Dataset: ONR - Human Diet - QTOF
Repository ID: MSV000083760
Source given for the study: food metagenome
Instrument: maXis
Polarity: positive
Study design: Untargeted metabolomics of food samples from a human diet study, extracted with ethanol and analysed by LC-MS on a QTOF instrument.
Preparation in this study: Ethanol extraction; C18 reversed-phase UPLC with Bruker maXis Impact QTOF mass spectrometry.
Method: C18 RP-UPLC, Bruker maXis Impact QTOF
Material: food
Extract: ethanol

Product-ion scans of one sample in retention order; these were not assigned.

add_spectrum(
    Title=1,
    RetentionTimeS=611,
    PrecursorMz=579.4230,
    mass_to_charge=np.array([579.422, 577.519, 577.449, 577.377, 576.506, 547.398, 439.413, 339.288, 297.166, 243.164, 241.142, 237.108, 221.078, 209.116, 165.087, 137.133, 123.040, 95.086]),
    i=np.array([999, 32, 32, 30, 53, 18, 56, 18, 63, 18, 141, 27, 16, 22, 21, 16, 18, 27])
)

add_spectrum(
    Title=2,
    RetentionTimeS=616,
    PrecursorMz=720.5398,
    mass_to_charge=np.array([720.542, 717.444, 623.497, 622.486, 621.484, 601.515, 600.509, 599.505, 439.222, 438.289, 437.287, 382.267, 381.261, 307.283, 306.279, 263.238, 184.074, 120.966]),
    i=np.array([999, 67, 57, 103, 269, 50, 83, 213, 37, 44, 110, 49, 190, 87, 478, 33, 98, 55])
)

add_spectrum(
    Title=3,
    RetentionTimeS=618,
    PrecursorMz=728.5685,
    mass_to_charge=np.array([686.439, 685.434, 599.510, 549.508, 548.504, 532.503, 531.498, 530.492, 518.499, 286.274, 280.263, 276.266, 263.257, 262.253, 250.253, 184.073, 182.089, 123.041]),
    i=np.array([89, 165, 53, 118, 233, 91, 91, 330, 84, 77, 132, 225, 148, 999, 165, 430, 56, 64])
)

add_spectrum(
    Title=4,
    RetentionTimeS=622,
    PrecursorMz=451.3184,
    mass_to_charge=np.array([451.317, 449.286, 449.257, 449.202, 448.273, 391.241, 309.169, 267.120, 235.130, 226.063, 209.075, 205.049, 193.083, 188.040, 187.037, 181.082, 166.125]),
    i=np.array([176, 22, 12, 45, 12, 14, 11, 17, 10, 14, 14, 22, 10, 102, 999, 16, 13])
)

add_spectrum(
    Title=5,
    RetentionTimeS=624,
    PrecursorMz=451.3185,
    mass_to_charge=np.array([451.318, 449.289, 449.193, 448.319, 363.240, 237.109, 226.062, 223.093, 209.080, 205.046, 189.042, 188.040, 187.036, 121.063]),
    i=np.array([171, 17, 22, 14, 10, 19, 30, 15, 19, 50, 10, 133, 999, 10])
)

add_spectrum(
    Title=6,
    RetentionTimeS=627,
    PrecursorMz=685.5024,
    mass_to_charge=np.array([685.499, 683.492, 683.426, 683.342, 682.640, 665.620, 664.632, 547.470, 406.258, 405.264, 350.243, 349.236, 295.154, 280.265, 263.256, 262.253, 197.078, 123.116]),
    i=np.array([999, 29, 35, 35, 32, 28, 50, 50, 35, 95, 70, 163, 30, 64, 46, 56, 33, 37])
)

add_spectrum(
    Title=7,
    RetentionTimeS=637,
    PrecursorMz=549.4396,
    mass_to_charge=np.array([549.440, 547.455, 547.358, 547.280, 546.405, 299.349, 298.347, 251.129, 239.119, 209.070, 193.083, 181.082, 179.082, 160.075, 123.039]),
    i=np.array([999, 9, 12, 5, 12, 7, 48, 6, 5, 6, 5, 6, 5, 33, 6])
)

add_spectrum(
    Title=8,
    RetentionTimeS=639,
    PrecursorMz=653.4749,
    mass_to_charge=np.array([653.475, 651.481, 651.430, 651.359, 650.447, 429.331, 412.372, 411.363, 374.241, 373.234, 339.287, 337.271, 318.211, 317.208, 295.156, 293.130, 237.111, 161.135]),
    i=np.array([999, 40, 38, 51, 33, 31, 32, 51, 43, 70, 88, 43, 41, 189, 32, 38, 34, 31])
)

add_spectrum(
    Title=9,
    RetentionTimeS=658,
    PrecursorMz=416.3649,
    mass_to_charge=np.array([416.365, 205.123, 192.110, 191.106, 177.091, 173.095, 164.081, 163.112, 163.075, 153.087, 152.080, 151.074, 150.067, 135.081, 123.080, 122.071, 107.050, 95.085]),
    i=np.array([348, 23, 39, 187, 46, 13, 34, 16, 24, 14, 121, 999, 310, 23, 47, 42, 14, 19])
)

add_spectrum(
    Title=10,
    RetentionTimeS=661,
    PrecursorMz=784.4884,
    mass_to_charge=np.array([784.488, 782.563, 781.191, 620.525, 599.500, 504.245, 479.220, 461.203, 439.226, 325.214, 193.083, 187.041, 185.075, 184.074, 167.980, 146.980, 124.996, 123.042]),
    i=np.array([999, 71, 34, 36, 34, 90, 30, 249, 50, 41, 34, 24, 58, 907, 52, 44, 33, 23])
)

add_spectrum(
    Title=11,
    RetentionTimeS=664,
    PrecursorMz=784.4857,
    mass_to_charge=np.array([784.486, 782.569, 782.425, 781.593, 781.181, 600.510, 599.500, 505.246, 504.245, 462.207, 461.206, 439.220, 325.213, 185.075, 184.073, 167.980, 146.982, 125.002]),
    i=np.array([999, 41, 26, 22, 20, 19, 23, 33, 85, 37, 122, 83, 64, 49, 665, 32, 19, 21])
)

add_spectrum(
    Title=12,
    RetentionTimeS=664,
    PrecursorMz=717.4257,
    mass_to_charge=np.array([717.427, 715.609, 715.509, 656.497, 621.481, 599.503, 575.484, 574.486, 573.484, 523.754, 498.284, 497.281, 306.276, 304.262, 280.264, 148.995, 109.101, 95.084]),
    i=np.array([403, 100, 208, 97, 345, 148, 162, 650, 999, 107, 207, 549, 129, 248, 97, 131, 106, 108])
)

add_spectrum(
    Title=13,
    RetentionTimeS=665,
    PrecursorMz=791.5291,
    mass_to_charge=np.array([791.528, 789.586, 615.516, 536.286, 535.281, 511.293, 458.237, 457.231, 439.229, 377.268, 359.259, 339.283, 337.274, 267.126, 223.094, 209.077, 197.078, 184.073]),
    i=np.array([999, 34, 29, 22, 58, 58, 24, 192, 43, 23, 32, 35, 38, 20, 19, 19, 32, 59])
)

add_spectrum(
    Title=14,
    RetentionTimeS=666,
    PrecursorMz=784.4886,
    mass_to_charge=np.array([784.487, 782.566, 782.176, 599.503, 504.245, 479.214, 462.201, 461.203, 440.222, 439.228, 325.218, 263.241, 185.989, 185.077, 184.074, 167.979, 146.983, 86.099]),
    i=np.array([999, 57, 26, 47, 55, 25, 21, 92, 29, 75, 46, 20, 31, 40, 591, 57, 26, 22])
)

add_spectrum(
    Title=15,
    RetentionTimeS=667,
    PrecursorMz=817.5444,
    mass_to_charge=np.array([817.545, 815.651, 815.484, 683.521, 642.522, 641.517, 538.304, 537.307, 536.289, 535.289, 461.200, 357.074, 356.072, 355.073, 337.273, 299.061, 239.095, 221.085]),
    i=np.array([999, 12, 38, 11, 20, 31, 25, 80, 15, 85, 18, 11, 12, 26, 11, 13, 11, 16])
)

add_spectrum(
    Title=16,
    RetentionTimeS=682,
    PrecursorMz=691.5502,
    mass_to_charge=np.array([691.547, 689.571, 689.515, 689.417, 688.593, 688.553, 597.476, 576.507, 575.508, 409.294, 357.147, 354.269, 353.265, 351.179, 197.079, 137.059, 120.966, 95.084]),
    i=np.array([999, 32, 44, 30, 25, 24, 73, 37, 89, 67, 24, 25, 162, 31, 25, 35, 37, 28])
)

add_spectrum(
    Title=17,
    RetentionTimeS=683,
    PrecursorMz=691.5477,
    mass_to_charge=np.array([691.547, 689.576, 689.492, 688.504, 637.480, 604.532, 597.489, 575.502, 409.290, 369.184, 353.268, 277.145, 239.120, 197.079, 181.081, 153.099, 137.133, 123.041]),
    i=np.array([999, 30, 46, 33, 35, 48, 97, 127, 64, 34, 178, 27, 30, 43, 30, 27, 37, 44])
)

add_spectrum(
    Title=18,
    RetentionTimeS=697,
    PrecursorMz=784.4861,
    mass_to_charge=np.array([784.489, 782.586, 781.186, 739.434, 613.476, 505.254, 504.249, 462.205, 461.207, 439.225, 325.215, 237.108, 187.033, 185.992, 184.073, 167.977, 137.058, 123.039]),
    i=np.array([999, 38, 36, 29, 34, 30, 98, 32, 136, 65, 69, 37, 34, 42, 160, 27, 38, 26])
)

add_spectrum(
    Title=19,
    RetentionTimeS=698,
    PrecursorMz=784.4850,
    mass_to_charge=np.array([784.489, 782.567, 739.431, 614.486, 613.485, 504.251, 479.216, 462.213, 461.208, 439.221, 423.197, 325.210, 197.077, 187.038, 185.988, 184.072, 167.980, 123.041]),
    i=np.array([999, 46, 50, 34, 39, 86, 41, 57, 244, 54, 36, 62, 31, 54, 41, 155, 44, 30])
)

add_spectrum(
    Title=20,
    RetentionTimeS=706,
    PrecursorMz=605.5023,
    mass_to_charge=np.array([605.502, 603.561, 603.443, 603.390, 603.336, 602.565, 602.484, 362.249, 267.120, 197.077, 181.085, 160.076]),
    i=np.array([999, 27, 55, 39, 45, 97, 23, 20, 22, 21, 23, 41])
)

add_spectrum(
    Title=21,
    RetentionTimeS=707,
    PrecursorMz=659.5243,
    mass_to_charge=np.array([659.524, 657.574, 657.490, 657.337, 551.335, 439.200, 377.263, 339.298, 321.241, 311.145, 279.153, 237.112, 195.099, 193.082, 180.051]),
    i=np.array([999, 93, 96, 68, 61, 41, 70, 42, 160, 44, 52, 48, 51, 42, 41])
)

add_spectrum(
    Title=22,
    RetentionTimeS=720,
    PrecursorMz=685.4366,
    mass_to_charge=np.array([685.437]),
    i=np.array([999])
)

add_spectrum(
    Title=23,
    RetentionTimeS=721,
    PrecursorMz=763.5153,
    mass_to_charge=np.array([763.512, 720.459, 719.461, 622.483, 621.488, 600.503, 599.501, 458.236, 457.231, 457.185, 439.225, 337.274, 267.123, 195.005, 164.009, 120.966, 102.074, 101.071]),
    i=np.array([279, 102, 190, 108, 343, 74, 212, 205, 999, 59, 126, 89, 54, 76, 490, 250, 56, 999])
)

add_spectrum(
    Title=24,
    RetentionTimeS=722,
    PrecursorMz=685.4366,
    mass_to_charge=np.array([685.436]),
    i=np.array([999])
)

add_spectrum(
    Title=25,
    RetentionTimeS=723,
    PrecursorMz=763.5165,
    mass_to_charge=np.array([763.511, 720.460, 719.465, 622.489, 621.487, 599.503, 459.238, 458.242, 457.233, 439.219, 377.271, 337.279, 263.239, 195.006, 164.008, 120.966, 102.072, 101.071]),
    i=np.array([125, 49, 239, 87, 250, 178, 67, 134, 804, 45, 43, 44, 50, 51, 244, 149, 62, 999])
)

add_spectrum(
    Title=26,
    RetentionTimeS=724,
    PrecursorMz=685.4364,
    mass_to_charge=np.array([685.436]),
    i=np.array([999])
)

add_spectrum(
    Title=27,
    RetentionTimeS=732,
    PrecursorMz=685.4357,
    mass_to_charge=np.array([685.434, 683.596, 683.431, 618.502, 617.505, 616.571, 616.498, 615.496, 325.207, 325.157, 309.131, 295.148, 237.107, 197.075, 123.042, 90.978]),
    i=np.array([979, 28, 66, 28, 112, 22, 362, 999, 17, 20, 20, 20, 39, 20, 20, 70])
)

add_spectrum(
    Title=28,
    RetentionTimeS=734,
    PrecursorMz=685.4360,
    mass_to_charge=np.array([685.436, 683.600, 683.548, 683.431, 683.333, 682.376, 617.507, 616.501, 615.496, 367.172, 339.181, 255.119, 235.092, 209.080, 195.103, 181.081, 123.041]),
    i=np.array([999, 26, 32, 82, 29, 34, 53, 177, 424, 25, 24, 35, 22, 26, 36, 40, 27])
)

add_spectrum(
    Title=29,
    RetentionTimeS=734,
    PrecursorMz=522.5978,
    mass_to_charge=np.array([522.597, 520.391, 519.368, 463.268, 461.358, 298.343, 293.133, 251.126, 221.076, 209.077, 193.079, 177.089, 123.040]),
    i=np.array([999, 25, 27, 34, 26, 45, 25, 41, 32, 33, 23, 34, 23])
)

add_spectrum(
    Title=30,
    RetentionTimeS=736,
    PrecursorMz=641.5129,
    mass_to_charge=np.array([641.510, 639.407, 639.349, 639.291, 638.604, 638.389, 452.286, 311.292, 309.132, 283.263, 255.121, 237.111, 209.076, 181.083]),
    i=np.array([999, 162, 51, 55, 68, 53, 52, 79, 57, 156, 53, 50, 90, 110])
)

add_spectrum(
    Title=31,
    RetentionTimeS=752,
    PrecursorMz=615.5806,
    mass_to_charge=np.array([615.580, 613.549, 613.498, 613.359, 612.555, 612.416, 369.195, 311.145, 267.116, 237.106, 197.078, 195.097, 181.084, 179.068, 161.078, 160.075, 137.055, 123.040]),
    i=np.array([999, 39, 17, 42, 19, 19, 17, 40, 19, 17, 23, 20, 56, 20, 39, 53, 27, 44])
)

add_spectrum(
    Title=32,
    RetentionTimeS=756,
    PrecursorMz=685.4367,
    mass_to_charge=np.array([685.436, 683.647, 683.546, 683.431, 683.349, 383.172, 369.182, 329.154, 311.151, 255.117, 179.067, 123.041]),
    i=np.array([999, 39, 46, 38, 73, 47, 39, 58, 43, 42, 45, 100])
)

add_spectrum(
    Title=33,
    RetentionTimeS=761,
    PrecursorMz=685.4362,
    mass_to_charge=np.array([685.439, 683.631, 683.455, 683.373, 367.211, 353.205, 311.145, 223.092, 197.079, 137.056, 123.042]),
    i=np.array([999, 69, 97, 75, 36, 42, 43, 62, 36, 48, 71])
)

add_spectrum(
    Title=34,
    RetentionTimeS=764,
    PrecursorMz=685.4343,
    mass_to_charge=np.array([685.435, 683.631, 683.436, 367.204, 311.149, 297.125, 255.120, 251.086, 237.109, 235.129, 221.113, 209.079, 137.056, 123.040]),
    i=np.array([999, 165, 97, 49, 69, 47, 51, 45, 87, 76, 80, 56, 47, 59])
)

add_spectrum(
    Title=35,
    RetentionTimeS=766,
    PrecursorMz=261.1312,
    mass_to_charge=np.array([261.130, 259.117, 207.122, 189.091, 133.066, 107.049]),
    i=np.array([999, 35, 27, 48, 32, 36])
)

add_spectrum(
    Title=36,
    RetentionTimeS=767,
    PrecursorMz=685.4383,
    mass_to_charge=np.array([685.436, 683.644, 683.441, 369.189, 365.154, 325.130, 311.146, 237.111, 209.075, 197.075, 177.089, 124.045]),
    i=np.array([999, 59, 91, 56, 59, 48, 48, 84, 73, 52, 57, 44])
)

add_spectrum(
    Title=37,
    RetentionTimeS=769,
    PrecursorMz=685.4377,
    mass_to_charge=np.array([685.437, 683.423, 683.331, 618.518, 617.508, 367.175, 237.111, 221.114, 211.092, 209.076, 195.099, 124.046, 123.038]),
    i=np.array([999, 114, 68, 134, 213, 67, 54, 52, 54, 80, 54, 56, 60])
)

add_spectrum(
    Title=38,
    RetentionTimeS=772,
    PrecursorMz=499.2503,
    mass_to_charge=np.array([497.268, 311.181, 311.145, 293.136, 249.112, 221.119, 209.075, 197.078, 195.098, 194.086, 193.083, 183.061, 181.082, 177.089, 166.090, 165.092, 163.073, 123.042]),
    i=np.array([162, 76, 65, 86, 117, 67, 58, 116, 67, 74, 57, 62, 142, 79, 67, 999, 88, 284])
)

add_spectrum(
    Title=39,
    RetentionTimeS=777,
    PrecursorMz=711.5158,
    mass_to_charge=np.array([709.361, 645.531, 644.529, 643.526, 405.240, 295.155, 251.095, 237.114, 209.079, 123.042]),
    i=np.array([71, 173, 484, 999, 42, 51, 42, 58, 74, 73])
)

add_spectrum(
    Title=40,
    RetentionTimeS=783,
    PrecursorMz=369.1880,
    mass_to_charge=np.array([367.177, 295.150, 283.255, 261.145, 237.108, 209.083, 197.115, 197.083, 183.064, 181.083, 179.067, 177.089, 137.057]),
    i=np.array([472, 778, 351, 364, 900, 409, 517, 396, 783, 999, 486, 441, 625])
)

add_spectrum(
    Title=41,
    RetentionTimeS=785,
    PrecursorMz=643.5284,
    mass_to_charge=np.array([643.528, 641.598, 641.340, 640.397, 640.310, 361.266, 341.303, 340.292, 339.294, 283.267, 217.102, 211.092, 209.080, 181.081, 123.041]),
    i=np.array([999, 26, 65, 26, 29, 49, 28, 31, 54, 32, 31, 38, 29, 40, 37])
)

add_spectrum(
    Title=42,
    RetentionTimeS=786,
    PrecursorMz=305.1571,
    mass_to_charge=np.array([305.157, 303.312, 303.139, 249.109, 212.235, 167.995]),
    i=np.array([999, 27, 133, 33, 42, 65])
)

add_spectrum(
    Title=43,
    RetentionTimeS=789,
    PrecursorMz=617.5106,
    mass_to_charge=np.array([617.510, 558.013, 540.999, 540.007, 477.990, 475.994, 457.981, 455.987, 415.973, 413.980, 411.970, 393.976, 351.962, 339.287, 331.956, 329.960, 290.928, 267.941]),
    i=np.array([999, 263, 58, 868, 398, 211, 73, 184, 107, 198, 56, 178, 120, 112, 101, 50, 58, 47])
)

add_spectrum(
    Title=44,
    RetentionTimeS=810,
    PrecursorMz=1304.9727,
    mass_to_charge=np.array([1304.968, 713.956, 712.961, 711.952, 703.959, 702.969, 701.962, 685.948, 684.945, 683.952, 622.024]),
    i=np.array([175, 96, 41, 150, 402, 115, 999, 71, 37, 167, 52])
)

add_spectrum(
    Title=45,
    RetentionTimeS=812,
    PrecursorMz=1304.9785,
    mass_to_charge=np.array([713.952, 711.960, 704.956, 703.959, 702.965, 701.961, 686.961, 685.945, 683.951, 644.006, 622.034]),
    i=np.array([175, 266, 82, 367, 179, 999, 41, 93, 182, 46, 47])
)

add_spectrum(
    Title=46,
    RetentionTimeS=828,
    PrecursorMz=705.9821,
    mass_to_charge=np.array([705.981, 645.016, 644.010, 622.035, 602.022]),
    i=np.array([268, 119, 999, 53, 128])
)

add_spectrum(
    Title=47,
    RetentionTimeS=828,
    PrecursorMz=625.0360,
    mass_to_charge=np.array([623.032, 622.029, 558.017, 541.009, 540.006, 477.990, 475.994, 455.987, 415.972, 413.976, 393.970, 331.954]),
    i=np.array([176, 999, 37, 15, 112, 44, 27, 22, 16, 14, 25, 12])
)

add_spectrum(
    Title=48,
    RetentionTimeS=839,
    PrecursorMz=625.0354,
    mass_to_charge=np.array([623.032, 622.029, 558.016, 541.008, 540.006, 477.989, 475.995, 455.988, 415.972, 413.976, 393.972, 331.954]),
    i=np.array([176, 999, 37, 15, 113, 44, 26, 22, 16, 15, 25, 14])
)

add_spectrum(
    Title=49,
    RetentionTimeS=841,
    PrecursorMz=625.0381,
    mass_to_charge=np.array([623.032, 622.029, 558.016, 541.008, 540.006, 477.990, 475.994, 455.988, 415.973, 413.977, 393.971, 331.955]),
    i=np.array([177, 999, 35, 14, 108, 40, 24, 20, 13, 16, 22, 12])
)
